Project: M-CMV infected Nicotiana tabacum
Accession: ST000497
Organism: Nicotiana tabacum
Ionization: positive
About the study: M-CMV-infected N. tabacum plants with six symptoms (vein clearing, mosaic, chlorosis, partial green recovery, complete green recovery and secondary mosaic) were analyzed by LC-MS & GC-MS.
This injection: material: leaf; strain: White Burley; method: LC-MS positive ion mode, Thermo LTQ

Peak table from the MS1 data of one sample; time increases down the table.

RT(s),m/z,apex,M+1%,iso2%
69,254.0,1.5e4,-,-
69,119.0,5.0e4,-,-
69,287.1,1.9e4,-,-
69,430.2,1.7e4,-,-
69,491.1,1.5e4,-,-
69,203.2,1.4e4,-,-
69,229.2,6.5e4,21,-
69,215.2,6.1e4,-,-
69,180.1,5.6e4,-,-
69,231.1,4.2e4,23,-
69,314.1,2.9e4,-,-
69,206.1,2.6e4,-,-
69,244.2,2.4e4,-,-
69,344.2,2.1e4,33,-
69,624.1,1.6e4,38,-
69,492.2,1.6e4,17,-
69,194.2,1.5e4,-,-
69,214.1,1.5e4,-,-
69,288.1,1.4e4,-,-
70,190.1,4.7e4,-,-
70,341.3,4.2e4,38,21
70,515.4,3.5e4,-,-
70,258.1,3.4e4,-,-
70,197.2,2.0e4,-,-
70,308.2,2.0e4,-,-
70,246.2,1.9e4,-,-
70,245.4,1.9e4,-,-
70,423.2,5.0e4,35,-
70,235.2,3.4e4,-,-
70,123.1,3.0e4,-,-
70,322.0,2.2e4,-,-
71,247.1,1.8e4,-,-
71,292.1,1.6e4,-,-
72,647.1,1.8e4,-,-
73,441.0,6.0e4,34,17
73,402.9,5.3e4,-,-
73,238.8,4.9e4,-,-
73,238.1,2.6e4,-,-
73,175.1,2.2e4,-,-
73,629.4,2.2e4,-,-
73,400.4,4.4e4,-,-
73,235.1,3.9e4,-,-
73,630.8,2.2e4,36,-
73,838.9,1.8e4,-,-
73,385.1,1.6e4,-,-
74,646.4,2.9e4,-,-
74,440.3,3.6e4,-,-
74,552.7,1.4e4,-,-
74,362.9,5.8e4,-,-
74,362.0,4.2e4,-,-
74,82.9,4.1e4,-,-
75,441.8,1.4e4,-,-
75,406.3,1.9e4,-,-
75,629.9,1.8e4,-,-
75,409.1,1.4e4,43,-
76,110.9,7.4e4,-,-
76,400.9,6.8e4,-,-
76,522.2,3.5e4,-,-
76,363.9,3.0e4,18,-
76,838.3,2.7e4,35,-
76,646.8,2.5e4,39,-
76,80.2,2.0e4,-,-
76,664.2,1.7e4,-,-
76,500.0,1.7e4,-,-
76,224.8,8.0e4,22,-
76,170.1,6.0e4,-,-
76,224.1,5.4e4,-,-
76,190.2,4.6e4,-,-
76,154.1,2.4e4,-,-
76,449.9,2.0e4,28,-
76,436.1,2.0e4,-,-
76,630.5,2.0e4,-,-
76,352.4,1.8e4,-,-
76,406.9,6.5e4,-,-
76,258.3,5.6e4,-,-
76,403.9,1.9e4,-,-
76,632.7,1.4e4,-,-
77,215.1,6.9e4,-,-
77,236.9,3.9e4,-,-
77,316.2,2.3e4,-,-
78,286.3,1.4e4,-,-
78,344.2,1.4e4,-,-
78,323.9,8.0e4,-,-
78,200.1,2.9e4,-,-
78,160.2,2.7e4,-,-
78,278.4,2.4e4,-,-
78,227.1,2.1e4,-,-
79,253.1,1.6e4,-,-
79,252.1,1.4e4,-,-
79,339.1,4.5e4,-,-
79,338.2,3.1e4,-,-
79,339.9,2.8e4,-,-
79,383.9,2.4e4,-,-
79,307.8,6.4e4,-,-
79,439.1,5.7e4,-,-
79,107.0,4.3e4,-,-
79,245.1,2.5e4,-,-
79,308.9,2.3e4,-,-
79,352.8,1.8e4,-,-
79,360.3,1.7e4,-,-
79,309.9,1.6e4,-,-
79,268.1,1.5e4,-,-
79,220.1,1.3e4,-,-
80,321.3,6.7e4,-,-
80,288.1,5.2e4,-,-
80,289.3,4.5e4,-,-
80,320.4,4.3e4,-,-
80,366.0,2.9e4,-,-
80,233.3,2.7e4,-,-
80,123.1,2.3e4,-,-
80,277.7,1.5e4,-,-
80,410.2,1.5e4,-,-
80,259.1,6.2e4,-,-
80,221.1,4.8e4,-,-
80,146.3,3.5e4,-,-
80,152.1,2.5e4,-,-
80,91.0,5.6e4,-,-
80,214.2,5.2e4,-,-
80,292.0,4.9e4,31,-
80,274.2,4.9e4,20,-
80,340.9,4.8e4,-,-
80,342.0,2.7e4,-,-
80,294.2,1.8e4,-,-
80,251.1,1.7e4,-,-
80,281.0,1.7e4,-,-
81,249.2,4.7e4,29,-
81,440.9,2.8e4,-,-
81,241.2,2.8e4,-,-
81,89.1,2.3e4,-,-
81,137.1,1.5e4,-,-
81,192.1,1.4e4,-,-
81,159.1,5.6e4,-,-
81,477.1,3.2e4,13,-
81,459.4,3.1e4,28,-
81,377.3,2.1e4,-,-
81,348.0,1.7e4,-,-
81,315.0,1.6e4,-,-
81,312.2,1.4e4,-,-
82,208.2,2.1e4,-,-
82,347.2,1.6e4,-,-
82,464.0,1.5e4,38,-
82,82.8,5.9e4,-,-
82,366.3,4.7e4,-,-
82,416.1,4.2e4,38,-
82,270.2,3.5e4,-,-
82,121.0,2.6e4,-,-
82,286.4,2.1e4,-,-
82,318.1,2.0e4,-,-
82,424.1,1.5e4,-,-
82,330.2,1.4e4,-,-
82,363.4,1.4e4,-,-
82,374.1,2.4e4,-,-
82,232.2,2.2e4,-,-
82,319.1,2.2e4,-,-
82,82.2,1.9e4,-,-
83,190.1,7.7e4,-,-
83,427.0,3.0e4,32,-
83,105.2,2.9e4,-,-
83,425.3,2.7e4,-,-
83,189.2,2.5e4,-,-
83,357.1,2.0e4,-,-
83,269.3,1.8e4,-,-
83,429.2,7.6e4,-,-
83,613.3,4.1e4,47,22
83,490.9,3.3e4,-,-
83,542.0,2.6e4,24,11
83,263.1,1.8e4,-,-
83,376.0,1.7e4,-,-
83,785.7,1.7e4,-,-
83,252.2,1.6e4,-,-
83,344.3,1.4e4,-,-
84,142.1,7.1e4,-,-
84,453.7,6.3e4,24,-
84,267.2,5.2e4,-,-
84,177.1,3.6e4,-,-
84,113.1,1.9e4,-,-
84,307.2,6.3e4,31,-
84,248.1,3.7e4,-,-
84,174.1,2.8e4,-,-
84,324.9,2.3e4,-,-
84,193.1,5.3e4,-,-
84,440.9,4.1e4,29,-
84,156.1,2.3e4,-,-
84,255.4,1.4e4,-,-
85,261.2,2.4e4,-,-
85,233.2,2.3e4,-,-
85,160.2,2.1e4,-,-
85,229.2,1.7e4,-,-
85,151.0,6.8e4,-,-
85,353.7,6.1e4,-,-
85,141.1,4.1e4,-,-
85,337.3,1.6e4,-,-
85,209.0,1.5e4,-,-
85,321.9,1.5e4,-,-
85,393.0,1.4e4,-,-
86,343.3,3.5e4,-,-
86,395.9,3.1e4,-,-
86,224.1,3.0e4,-,-
86,364.2,2.4e4,33,-
86,175.1,2.2e4,-,-
86,191.2,1.9e4,-,-
86,388.2,1.7e4,-,-
86,684.1,1.6e4,-,-
86,221.1,2.6e4,-,-
86,219.1,2.3e4,-,-
86,281.2,1.5e4,-,-
86,267.7,1.5e4,-,-
87,226.2,6.5e4,-,-
87,260.2,4.4e4,-,-
87,236.0,3.8e4,-,-
87,235.2,2.4e4,-,-
87,295.7,2.1e4,-,-
87,188.1,7.5e4,-,-
87,204.2,6.3e4,-,-
87,168.1,6.1e4,-,-
87,253.1,2.6e4,-,-
87,392.0,1.9e4,-,-
87,291.2,1.7e4,-,-
87,391.1,2.9e4,-,-
87,218.1,2.3e4,-,-
87,291.0,2.0e4,-,-
88,322.2,3.8e4,-,-
88,319.0,1.5e4,-,-
89,149.0,6.1e4,-,-
89,410.0,4.5e4,27,8
89,217.1,2.3e4,-,-
89,294.1,2.0e4,-,-
89,305.1,1.9e4,-,-
89,216.1,1.7e4,-,-
89,276.0,1.5e4,-,-
89,409.3,1.5e4,-,-
89,154.0,2.0e4,-,-
90,435.3,2.2e4,25,-
90,152.1,2.1e4,-,-
90,304.1,5.8e4,-,-
90,209.4,4.2e4,-,-
90,284.2,4.0e4,24,-
90,199.0,3.1e4,-,-
90,474.5,2.4e4,-,-
90,85.0,2.1e4,-,-
90,612.3,1.6e4,-,-
90,155.1,1.4e4,-,-
90,402.1,1.4e4,-,-
90,475.5,1.4e4,-,-
91,178.1,1.7e4,-,-
91,252.2,2.0e4,-,-
91,296.9,2.3e4,-,-
92,157.0,5.8e4,-,-
92,327.0,4.8e4,-,-
92,346.2,3.8e4,-,-
92,288.1,2.3e4,-,-
92,433.6,2.2e4,47,-
92,339.2,1.4e4,-,-
92,337.3,5.2e4,-,-
92,412.5,5.0e4,-,-
92,413.2,4.5e4,36,-
92,89.1,4.1e4,-,-
92,480.3,2.7e4,20,-
92,695.3,2.6e4,-,-
92,422.0,2.5e4,-,-
92,524.9,2.1e4,32,-
92,82.3,1.9e4,-,-
92,370.2,1.7e4,-,-
92,262.9,7.6e4,-,-
92,265.2,4.6e4,-,-
92,218.2,3.1e4,-,-
93,410.0,2.9e4,-,-
93,154.1,1.7e4,-,-
93,166.1,3.9e4,-,-
93,229.2,2.9e4,-,-
93,391.2,2.6e4,-,-
93,300.2,2.4e4,-,-
94,224.1,4.7e4,-,-
94,680.2,3.3e4,28,-
94,236.0,2.6e4,-,-
94,314.2,1.5e4,-,-
94,302.2,2.1e4,-,-
94,659.3,1.4e4,-,-
95,375.2,6.1e4,-,-
95,277.3,2.3e4,-,-
95,295.2,1.5e4,-,-
95,223.2,1.7e4,-,-
95,324.7,1.7e4,-,-
95,254.2,1.4e4,-,-
96,152.1,4.5e4,-,-
96,294.1,2.6e4,-,-
96,261.2,1.9e4,-,-
96,204.1,3.9e4,-,-
96,239.2,1.7e4,-,-
96,257.3,1.7e4,-,-
97,146.1,3.5e4,-,-
97,189.1,2.3e4,-,-
97,268.1,1.8e4,-,-
97,92.0,1.8e4,-,-
97,242.1,2.4e4,-,-
97,328.1,1.9e4,-,-
98,240.2,3.9e4,-,-
98,179.1,1.6e4,-,-
98,144.1,1.6e4,-,-
98,310.2,1.4e4,-,-
98,217.0,1.6e4,-,-
99,203.2,3.9e4,-,-
99,226.2,3.1e4,-,-
99,303.4,2.8e4,-,-
99,271.2,1.6e4,-,-
99,374.3,1.4e4,-,-
99,249.1,3.3e4,-,-
99,230.2,2.7e4,-,-
99,235.2,1.5e4,-,-
100,191.1,4.4e4,-,-
100,221.1,2.7e4,-,-
100,245.2,1.7e4,-,-
100,371.2,3.5e4,25,-
100,296.0,2.4e4,-,-
100,375.3,1.5e4,-,-
101,320.0,6.8e4,17,-
101,304.1,6.2e4,22,-
101,275.2,1.7e4,-,-
101,291.2,1.5e4,-,-
101,325.1,1.5e4,-,-
101,396.3,1.5e4,-,-
101,156.2,4.7e4,-,-
101,253.3,2.0e4,-,-
101,365.5,1.5e4,-,-
101,340.1,1.3e4,-,-
102,252.0,5.5e4,-,-
102,328.2,2.6e4,33,-
102,220.0,4.4e4,-,-
102,366.1,5.1e4,-,-
102,212.2,3.4e4,-,-
102,284.3,3.2e4,-,-
102,213.1,3.1e4,-,-
102,273.1,2.0e4,-,-
103,119.9,2.6e4,-,-
103,326.2,1.8e4,-,-
103,457.1,1.5e4,-,-
103,322.3,3.5e4,-,-
103,292.2,1.8e4,-,-
104,148.0,3.5e4,-,-
104,160.2,3.0e4,-,-
104,217.1,2.5e4,-,-
104,234.1,2.0e4,-,-
104,538.2,5.6e4,27,10
104,363.1,2.0e4,-,-
104,214.2,2.0e4,-,-
104,230.2,1.6e4,-,-
104,365.5,1.6e4,-,-
104,367.2,1.5e4,-,-
104,276.1,1.4e4,-,-
104,134.1,3.1e4,-,-
104,288.1,1.8e4,-,-
104,283.2,1.4e4,-,-
105,383.2,3.4e4,17,-
105,443.4,4.0e4,-,-
105,392.1,2.7e4,-,-
106,243.2,4.4e4,-,-
106,299.3,2.0e4,-,-
106,281.2,2.0e4,-,-
106,485.6,1.4e4,-,-
106,282.1,5.9e4,-,-
106,262.1,3.4e4,28,-
106,275.2,2.8e4,-,-
106,183.2,2.4e4,-,-
106,290.2,1.8e4,-,-
106,352.1,1.5e4,-,-
106,361.3,1.5e4,-,-
107,137.1,1.5e4,-,-
107,103.0,1.4e4,-,-
107,188.1,3.1e4,-,-
107,453.4,1.9e4,-,-
107,276.1,1.8e4,-,-
107,440.5,1.5e4,-,-
107,363.3,1.4e4,-,-
107,318.1,5.6e4,-,-
107,295.7,2.3e4,-,-
108,128.1,5.0e4,-,-
108,216.2,1.7e4,-,-
108,184.1,4.7e4,-,-
108,114.0,4.0e4,-,-
108,789.7,1.6e4,37,-
109,242.1,5.6e4,-,-
109,461.0,3.8e4,34,24
109,307.1,2.6e4,-,-
109,492.2,1.4e4,-,-
109,190.1,4.1e4,-,-
109,319.1,2.0e4,-,-
109,291.2,1.4e4,-,-
110,286.2,3.1e4,-,-
110,224.1,2.6e4,-,-
110,236.0,2.3e4,-,-
110,208.1,1.8e4,-,-
110,91.0,6.0e4,-,-
110,335.3,1.5e4,-,-
110,332.2,1.4e4,-,-
110,201.0,4.8e4,-,-
110,374.2,2.8e4,-,-
111,304.1,7.4e4,-,-
111,452.2,2.3e4,-,-
111,94.1,2.2e4,-,-
111,193.1,2.0e4,-,-
